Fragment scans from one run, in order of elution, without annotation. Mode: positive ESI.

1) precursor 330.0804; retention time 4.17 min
101.0703: 3 | 121.0627: 6 | 127.0403: 3 | 146.1062: 3 | 148.0237: 3 | 160.0225: 5 | 163.0402: 3 | 167.0668: 3 | 169.0301: 5 | 169.0847: 3 | 182.0578: 4 | 190.8836: 4 | 191.9843: 3 | 195.0348: 4 | 195.0731: 5 | 197.0353: 3 | 199.0477: 4 | 201.9264: 3 | 206.0364: 4 | 213.0576: 3 | 222.9121: 4 | 236.0440: 4 | 238.0867: 6 | 242.0574: 3 | 243.0764: 3 | 257.0620: 6 | 264.0795: 5 | 270.1314: 3 | 271.1062: 3 | 284.0760: 13 | 285.0775: 6 | 286.0499: 5 | 296.2918: 3 | 307.0555: 3 | 328.1954: 5 | 330.0811: 100

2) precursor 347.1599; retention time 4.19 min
112.9889: 10 | 115.0327: 12 | 118.9948: 9 | 121.0123: 12 | 138.0538: 10 | 158.9981: 12 | 162.0943: 24 | 173.0833: 10 | 174.0905: 12 | 180.0632: 10 | 183.0970: 15 | 187.0914: 13 | 190.0875: 28 | 205.1011: 13 | 208.9739: 9 | 211.0939: 12 | 212.0938: 27 | 214.1065: 10 | 216.0966: 20 | 225.1047: 15 | 227.1175: 11 | 231.1121: 36 | 233.1271: 25 | 241.0985: 10 | 246.1349: 10 | 266.1550: 12 | 270.1317: 9 | 271.0997: 15 | 271.1965: 13 | 305.1468: 11 | 310.7930: 10 | 315.1504: 10 | 316.0474: 10 | 329.1440: 34 | 330.1500: 10 | 347.1628: 100

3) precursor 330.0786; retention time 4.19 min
109.0100: 5 | 109.0654: 4 | 135.0263: 7 | 150.0361: 5 | 150.0514: 9 | 152.9376: 4 | 155.0530: 6 | 161.1280: 4 | 179.0782: 7 | 180.0700: 4 | 183.0339: 5 | 186.0382: 9 | 186.9678: 4 | 187.0143: 5 | 202.9459: 4 | 207.1680: 5 | 223.0384: 5 | 225.0654: 4 | 234.0978: 5 | 238.0834: 9 | 238.1140: 6 | 244.9534: 6 | 247.0943: 4 | 251.0449: 4 | 252.1040: 6 | 253.2080: 5 | 283.1357: 4 | 284.0758: 21 | 285.2810: 5 | 287.1388: 4 | 289.0445: 4 | 289.1486: 4 | 303.0736: 4 | 306.9990: 5 | 317.2033: 6 | 330.0789: 100

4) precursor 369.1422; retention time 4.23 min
91.0557: 8 | 106.0782: 7 | 126.0375: 9 | 129.0528: 9 | 141.0867: 8 | 183.0676: 9 | 184.1295: 15 | 193.1201: 7 | 196.9589: 7 | 199.0431: 6 | 202.1051: 14 | 209.0175: 5 | 211.0239: 5 | 220.0247: 9 | 223.1018: 7 | 224.8788: 8 | 225.1331: 9 | 240.9725: 6 | 251.0531: 8 | 255.0988: 7 | 268.9645: 10 | 271.1203: 8 | 274.1344: 8 | 281.8986: 8 | 283.9158: 11 | 284.1548: 13 | 308.9324: 9 | 323.0980: 8 | 326.1321: 5 | 337.1195: 100 | 338.1245: 32 | 338.8741: 8 | 339.1190: 12 | 349.3070: 5 | 367.2119: 20 | 369.1389: 76

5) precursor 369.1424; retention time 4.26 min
95.0884: 9 | 124.0881: 16 | 129.0536: 10 | 151.1113: 12 | 177.0167: 12 | 186.9684: 9 | 192.8873: 13 | 209.0484: 9 | 220.9192: 10 | 236.9666: 15 | 237.1501: 8 | 240.0923: 17 | 241.1955: 13 | 251.1271: 16 | 265.1311: 8 | 276.9125: 9 | 279.0359: 4 | 279.1637: 5 | 279.1906: 6 | 285.1283: 12 | 301.0086: 10 | 301.1359: 11 | 310.1100: 10 | 327.0174: 10 | 327.1606: 13 | 331.1140: 8 | 337.1145: 67 | 339.0476: 13 | 340.8654: 6 | 351.0741: 15 | 352.9208: 4 | 357.2365: 8 | 367.1992: 12 | 369.1438: 100

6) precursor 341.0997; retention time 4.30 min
120.0763: 11 | 130.0042: 9 | 131.0829: 5 | 133.9572: 11 | 142.9993: 13 | 145.0491: 7 | 151.0077: 7 | 159.1132: 7 | 166.0731: 7 | 166.8298: 9 | 176.1485: 3 | 178.0914: 6 | 189.0740: 7 | 194.1270: 10 | 209.9540: 12 | 226.1158: 8 | 226.8886: 8 | 230.9478: 3 | 239.0630: 5 | 247.0827: 6 | 268.8100: 5 | 275.0757: 7 | 275.1257: 9 | 279.1908: 10 | 282.0494: 7 | 285.0589: 6 | 296.8622: 7 | 305.0725: 5 | 309.1331: 7 | 313.1276: 7 | 317.1225: 6 | 339.0124: 8 | 339.1102: 8 | 339.1689: 15 | 339.2101: 6 | 341.1020: 100

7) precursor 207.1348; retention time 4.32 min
80.9474: 14 | 97.0081: 14 | 107.9207: 9 | 109.0651: 9 | 123.0391: 20 | 125.9886: 9 | 129.0718: 18 | 139.1150: 15 | 147.0260: 30 | 157.9787: 20 | 163.1502: 9 | 165.0101: 15 | 167.0280: 13 | 180.0827: 13 | 207.1366: 100

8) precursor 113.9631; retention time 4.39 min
90.9463: 3 | 113.9625: 100

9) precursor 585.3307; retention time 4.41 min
107.0821: 13 | 121.0953: 12 | 131.0900: 13 | 159.1202: 25 | 161.1284: 26 | 162.1221: 11 | 164.9180: 17 | 173.1348: 11 | 178.1297: 13 | 181.1242: 19 | 183.1127: 11 | 186.9120: 12 | 189.1259: 12 | 201.9886: 11 | 207.1426: 28 | 221.1186: 11 | 223.1355: 11 | 244.8150: 12 | 251.1221: 12 | 256.1001: 12 | 256.9765: 11 | 262.9706: 12 | 280.8445: 14 | 293.1710: 15 | 301.0094: 14 | 313.2243: 12 | 337.2488: 36 | 355.2644: 100 | 356.2608: 22 | 359.2783: 15 | 373.2766: 81 | 374.2798: 63 | 375.2776: 17 | 527.7075: 12 | 529.8302: 13 | 549.3303: 11

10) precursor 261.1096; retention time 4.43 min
80.9445: 4 | 84.9564: 5 | 109.1009: 3 | 115.0059: 5 | 119.0874: 5 | 156.0715: 5 | 163.0748: 6 | 164.0413: 3 | 165.0311: 5 | 176.9847: 4 | 179.0012: 5 | 190.9967: 5 | 194.9939: 3 | 204.1168: 5 | 215.2157: 4 | 216.0331: 4 | 219.0163: 4 | 219.1019: 3 | 222.0349: 5 | 259.1846: 3 | 261.1098: 100

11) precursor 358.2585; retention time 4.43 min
81.0690: 12 | 82.9451: 12 | 95.0861: 10 | 97.0621: 6 | 131.0904: 10 | 149.1333: 17 | 161.1316: 24 | 166.0997: 18 | 185.0761: 10 | 185.1196: 8 | 189.1671: 10 | 190.0863: 9 | 213.0324: 10 | 214.9804: 14 | 229.1281: 9 | 233.0807: 15 | 245.0768: 12 | 261.1319: 7 | 268.8679: 11 | 292.1324: 15 | 299.9676: 18 | 302.1336: 10 | 309.7101: 15 | 311.0426: 9 | 319.2019: 11 | 338.2836: 10 | 340.9400: 10 | 358.2626: 100

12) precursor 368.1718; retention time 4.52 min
117.0903: 13 | 135.0809: 14 | 135.1112: 11 | 138.0922: 9 | 147.0465: 13 | 152.0629: 16 | 162.9986: 13 | 170.0420: 14 | 181.1225: 100 | 195.0712: 18 | 199.0657: 12 | 200.0685: 10 | 212.0867: 11 | 214.1264: 14 | 217.0708: 15 | 249.1474: 9 | 252.0759: 15 | 255.0494: 9 | 255.1652: 13 | 255.2724: 10 | 264.9713: 8 | 266.1053: 20 | 267.0293: 9 | 271.2195: 8 | 279.0542: 7 | 295.1354: 14 | 304.9158: 12 | 305.1344: 14 | 309.1949: 16 | 311.9473: 13 | 312.8468: 7 | 315.0748: 16 | 325.0237: 17 | 325.1046: 15 | 357.2324: 14 | 366.1482: 15

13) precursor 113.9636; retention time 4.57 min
97.0628: 12 | 111.0165: 11 | 113.9626: 100

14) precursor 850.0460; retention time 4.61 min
101.0705: 5 | 120.0779: 6 | 133.9790: 5 | 153.0085: 8 | 172.8891: 6 | 175.9835: 6 | 236.1520: 5 | 248.9188: 13 | 297.9429: 6 | 299.9299: 7 | 300.1906: 6 | 300.9324: 5 | 317.9391: 6 | 319.9329: 14 | 367.2131: 5 | 372.8676: 8 | 397.0571: 6 | 399.0598: 6 | 403.0271: 8 | 427.8991: 5 | 431.2055: 6 | 543.9637: 8 | 562.8657: 5 | 579.3127: 6 | 655.9701: 6 | 675.9821: 17 | 682.0296: 5 | 750.0825: 5 | 783.8011: 8 | 808.0018: 100 | 808.1786: 8 | 809.0143: 24 | 834.9373: 8 | 844.4050: 11 | 846.8569: 10 | 847.2502: 5

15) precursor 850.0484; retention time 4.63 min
80.9451: 5 | 113.9916: 6 | 175.9896: 4 | 176.9907: 4 | 207.1319: 5 | 215.9800: 5 | 227.9253: 10 | 231.0831: 5 | 237.9617: 5 | 251.0983: 5 | 252.1134: 7 | 268.9266: 6 | 274.0754: 4 | 301.0356: 4 | 320.9178: 6 | 349.2375: 5 | 371.2191: 6 | 390.1521: 4 | 418.1920: 5 | 419.8574: 5 | 451.9549: 8 | 456.2017: 4 | 485.0562: 5 | 535.1754: 4 | 543.9596: 6 | 559.0290: 5 | 573.1702: 5 | 617.2222: 4 | 648.8927: 5 | 665.3480: 5 | 668.9189: 4 | 789.9106: 9 | 808.0002: 100 | 808.9886: 22 | 826.9343: 4 | 850.0432: 12

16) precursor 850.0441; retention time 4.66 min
115.0855: 4 | 164.9152: 4 | 166.9049: 4 | 175.9821: 5 | 227.0010: 6 | 232.9265: 5 | 239.1732: 4 | 245.9374: 9 | 248.9126: 4 | 250.9245: 5 | 266.1136: 4 | 299.9286: 4 | 328.9715: 4 | 342.9326: 6 | 351.2098: 4 | 363.2662: 6 | 375.0225: 4 | 387.2924: 4 | 449.2137: 6 | 453.7349: 5 | 508.2071: 4 | 527.9929: 4 | 536.0099: 6 | 591.8429: 4 | 624.9937: 5 | 644.2020: 4 | 693.9950: 4 | 719.1724: 4 | 729.5145: 4 | 740.8730: 5 | 769.2708: 5 | 808.0018: 100 | 809.0114: 16 | 810.0192: 5 | 815.3109: 4 | 850.0405: 13

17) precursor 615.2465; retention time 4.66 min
157.0994: 12 | 180.1062: 23 | 199.0894: 13 | 202.0072: 11 | 209.1063: 12 | 214.1558: 11 | 227.1779: 11 | 237.1039: 12 | 269.0923: 17 | 280.0276: 15 | 287.1229: 11 | 299.1538: 14 | 302.1424: 12 | 304.1487: 12 | 325.1122: 13 | 331.0537: 10 | 334.9337: 11 | 344.1677: 10 | 351.0202: 11 | 404.1731: 12 | 423.1993: 12 | 423.2373: 15 | 439.1667: 15 | 449.2028: 11 | 452.1774: 13 | 465.2190: 11 | 465.2703: 11 | 479.1663: 11 | 523.2436: 16 | 538.2617: 17 | 552.0726: 12 | 557.1064: 12 | 558.1884: 11 | 582.2484: 100 | 583.2470: 18 | 613.2151: 14

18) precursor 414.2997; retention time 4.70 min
76.0400: 14 | 83.0720: 10 | 89.0606: 20 | 106.0876: 11 | 117.0680: 10 | 135.1005: 12 | 135.1142: 14 | 142.9386: 25 | 158.0830: 18 | 161.1359: 11 | 171.1296: 18 | 184.1049: 12 | 191.1465: 10 | 201.1596: 41 | 213.1410: 10 | 214.0054: 12 | 236.1247: 10 | 239.0063: 12 | 239.1518: 10 | 241.1126: 10 | 250.1497: 11 | 264.1664: 12 | 273.2304: 17 | 302.1627: 10 | 308.7125: 10 | 321.2574: 28 | 332.2164: 10 | 332.9821: 10 | 339.2375: 11 | 339.2673: 49 | 340.2739: 13 | 353.1772: 35 | 354.9847: 14 | 371.1894: 18 | 412.2856: 22 | 414.3035: 100

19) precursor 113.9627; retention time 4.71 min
90.9490: 42 | 113.9632: 100

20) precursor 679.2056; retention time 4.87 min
229.0551: 3 | 230.9918: 4 | 233.0105: 13 | 245.0166: 4 | 247.0271: 7 | 249.0061: 4 | 251.0210: 21 | 259.0228: 4 | 263.0229: 6 | 269.0309: 25 | 275.0238: 4 | 277.0365: 3 | 281.0337: 5 | 282.0064: 3 | 283.0502: 4 | 295.0426: 4 | 301.0584: 4 | 303.0854: 3 | 315.0910: 14 | 333.1003: 14 | 334.1089: 3 | 341.0753: 9 | 351.1111: 13 | 352.1166: 3 | 355.1032: 3 | 359.0814: 43 | 360.0935: 7 | 365.1075: 3 | 369.1222: 12 | 370.1231: 4 | 377.0451: 5 | 377.0902: 98 | 378.0941: 14 | 395.1000: 32 | 565.1516: 6 | 679.2084: 100

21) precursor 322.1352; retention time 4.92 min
81.0694: 5 | 126.0734: 3 | 130.0712: 4 | 159.0434: 24 | 160.0425: 3 | 173.1163: 3 | 177.0230: 3 | 177.0562: 7 | 189.1622: 3 | 190.9895: 3 | 192.0472: 5 | 195.0718: 4 | 207.0657: 100 | 208.0617: 11 | 209.0690: 3 | 219.0635: 4 | 221.0709: 3 | 223.0605: 4 | 243.0555: 3 | 243.0983: 4 | 248.1533: 3 | 260.9568: 3 | 261.1852: 4 | 264.1813: 3 | 265.1227: 4 | 275.1272: 14 | 276.1387: 9 | 277.1425: 3 | 285.1108: 10 | 289.1800: 4 | 302.1848: 3 | 303.1203: 22 | 304.1212: 14 | 322.1374: 12

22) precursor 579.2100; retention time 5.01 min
104.0898: 6 | 116.9879: 6 | 193.0339: 6 | 196.1273: 6 | 221.0843: 12 | 234.0186: 8 | 239.0961: 7 | 259.1206: 6 | 291.1607: 8 | 299.1093: 6 | 311.2703: 7 | 313.0695: 7 | 313.8320: 6 | 329.0985: 6 | 340.9026: 5 | 347.2397: 6 | 357.1320: 9 | 367.1507: 6 | 369.1360: 5 | 385.1643: 27 | 386.1767: 11 | 388.1534: 6 | 391.1795: 5 | 403.1784: 100 | 404.1862: 19 | 405.1848: 6 | 408.1797: 6 | 421.1910: 26 | 445.1919: 11 | 458.9882: 5 | 459.1751: 12 | 469.0110: 7 | 492.0180: 5 | 531.0117: 6 | 555.5399: 8 | 579.2059: 47

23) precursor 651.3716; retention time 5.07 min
84.0816: 15 | 123.0900: 11 | 125.0126: 12 | 138.0520: 10 | 139.0078: 11 | 161.1335: 11 | 173.1333: 14 | 198.1414: 8 | 215.1182: 12 | 237.2283: 12 | 242.1089: 10 | 251.1787: 10 | 290.9273: 9 | 300.1017: 8 | 330.9268: 10 | 337.0863: 9 | 342.1283: 10 | 359.1676: 14 | 366.9672: 8 | 393.9724: 8 | 402.7542: 9 | 419.0488: 11 | 445.9738: 12 | 467.2530: 9 | 474.3222: 15 | 475.3382: 100 | 476.3455: 40 | 477.3398: 17 | 483.2352: 11 | 560.3343: 14 | 566.0084: 9 | 568.2919: 10 | 594.0345: 10 | 629.5256: 10 | 649.2859: 10 | 651.3703: 96

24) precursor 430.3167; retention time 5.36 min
136.0054: 13 | 144.1044: 8 | 158.0784: 15 | 165.0222: 13 | 179.0132: 10 | 183.0930: 15 | 197.0736: 8 | 237.1170: 7 | 241.1988: 14 | 267.2101: 10 | 269.1800: 15 | 271.0473: 13 | 284.8758: 7 | 299.9112: 11 | 319.1908: 12 | 332.8763: 8 | 334.8748: 9 | 340.0432: 11 | 344.0243: 16 | 347.1074: 11 | 352.2139: 9 | 353.2427: 18 | 354.1273: 7 | 362.0738: 15 | 371.0676: 12 | 375.1129: 8 | 389.1494: 15 | 391.0288: 13 | 392.0378: 9 | 393.0245: 12 | 412.1871: 9 | 415.2289: 7 | 423.0359: 14 | 430.3188: 100

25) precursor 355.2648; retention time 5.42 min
105.0688: 9 | 109.0982: 9 | 131.0828: 10 | 135.1132: 9 | 143.0490: 9 | 145.1090: 13 | 155.0577: 7 | 159.1157: 12 | 161.0171: 7 | 171.1177: 14 | 172.1178: 9 | 173.1362: 8 | 175.1160: 9 | 177.0555: 10 | 183.1128: 8 | 191.0660: 9 | 197.0630: 10 | 212.8659: 7 | 225.1137: 8 | 230.2193: 11 | 235.0903: 7 | 236.1458: 10 | 239.0258: 9 | 258.9102: 9 | 264.1930: 7 | 266.9699: 7 | 274.1833: 8 | 290.0148: 15 | 293.0145: 7 | 297.0761: 8 | 306.9952: 8 | 314.1507: 9 | 315.0081: 7 | 317.0734: 8 | 330.8437: 8 | 355.2649: 100

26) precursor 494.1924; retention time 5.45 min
119.0776: 11 | 137.1340: 10 | 164.1527: 9 | 168.0650: 9 | 176.1529: 11 | 182.0526: 10 | 184.0724: 15 | 196.9237: 14 | 217.0116: 11 | 265.1311: 17 | 273.1494: 10 | 275.1432: 16 | 284.1096: 13 | 298.0960: 10 | 303.1369: 9 | 304.1541: 9 | 314.1272: 20 | 316.1445: 16 | 323.9918: 9 | 329.1204: 10 | 330.1638: 26 | 338.8899: 9 | 355.1366: 9 | 370.2824: 11 | 371.1664: 12 | 375.1486: 10 | 377.1549: 20 | 381.1292: 10 | 398.1558: 10 | 417.1631: 11 | 443.9268: 16 | 459.1693: 12 | 476.1761: 88 | 477.0563: 11 | 477.1794: 18 | 494.1872: 100

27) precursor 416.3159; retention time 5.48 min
75.9901: 11 | 83.0881: 11 | 84.9574: 12 | 113.0218: 11 | 134.9987: 8 | 135.1093: 15 | 142.9395: 10 | 157.0637: 12 | 164.9292: 10 | 175.1506: 11 | 185.1358: 13 | 199.0247: 14 | 213.1659: 8 | 224.0468: 14 | 227.9213: 8 | 229.1987: 9 | 245.0855: 24 | 249.0656: 11 | 252.2940: 17 | 259.0657: 15 | 269.1194: 8 | 272.0646: 11 | 312.9510: 15 | 324.2773: 24 | 325.2641: 11 | 331.1833: 11 | 341.2747: 14 | 342.2834: 10 | 363.2640: 9 | 371.2196: 13 | 374.2038: 8 | 376.8678: 9 | 387.0905: 11 | 400.0899: 10 | 401.2705: 9 | 416.3192: 100

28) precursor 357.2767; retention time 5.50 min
98.1069: 5 | 99.0424: 9 | 105.0714: 6 | 119.0503: 5 | 133.0998: 10 | 135.0535: 5 | 143.0872: 7 | 145.0980: 8 | 148.1241: 6 | 153.0576: 6 | 160.1187: 5 | 163.1099: 9 | 165.0868: 5 | 166.1597: 5 | 167.1074: 5 | 168.0793: 6 | 173.1286: 5 | 175.1511: 6 | 177.1246: 7 | 185.1338: 9 | 187.1519: 6 | 189.1616: 8 | 193.0993: 5 | 195.1458: 5 | 201.1651: 8 | 213.1276: 6 | 215.1793: 7 | 244.0531: 7 | 247.1676: 7 | 247.1867: 5 | 261.1920: 5 | 304.2345: 5 | 312.1710: 5 | 315.1657: 6 | 355.2610: 11 | 357.2820: 100

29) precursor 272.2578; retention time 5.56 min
79.0518: 2 | 86.0588: 9 | 100.0734: 9 | 101.0822: 5 | 115.0567: 4 | 118.0823: 3 | 130.0788: 3 | 139.1146: 4 | 145.1029: 3 | 149.0059: 3 | 150.8944: 2 | 154.0177: 3 | 162.1350: 7 | 192.9346: 3 | 211.1231: 4 | 218.1229: 4 | 224.0137: 3 | 227.0125: 2 | 253.2227: 5 | 254.1538: 3 | 254.2486: 100 | 255.2147: 5 | 255.2534: 15 | 266.1486: 5 | 272.2596: 84

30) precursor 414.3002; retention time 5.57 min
76.0150: 7 | 110.1048: 9 | 121.0985: 7 | 133.0961: 8 | 147.1174: 10 | 149.1292: 12 | 161.1324: 9 | 175.1496: 18 | 186.1395: 8 | 199.1504: 7 | 201.1530: 8 | 201.1726: 10 | 203.1738: 8 | 215.1799: 17 | 224.1340: 7 | 228.1422: 9 | 229.1148: 7 | 231.1723: 7 | 237.9691: 8 | 250.1405: 9 | 278.1704: 7 | 291.1912: 7 | 294.1819: 7 | 294.2249: 9 | 297.2543: 10 | 306.2116: 7 | 313.2615: 7 | 319.9610: 7 | 321.2608: 7 | 340.2619: 7 | 346.6840: 13 | 354.0760: 11 | 354.1395: 9 | 394.3105: 9 | 399.3238: 10 | 414.3040: 100

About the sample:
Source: Homo sapiens
Mass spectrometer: maXis 4G
Preparation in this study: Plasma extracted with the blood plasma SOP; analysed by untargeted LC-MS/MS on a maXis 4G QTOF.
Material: blood plasma
Clinical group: liver cirrhosis
Study: Nobel twin study blood plasma
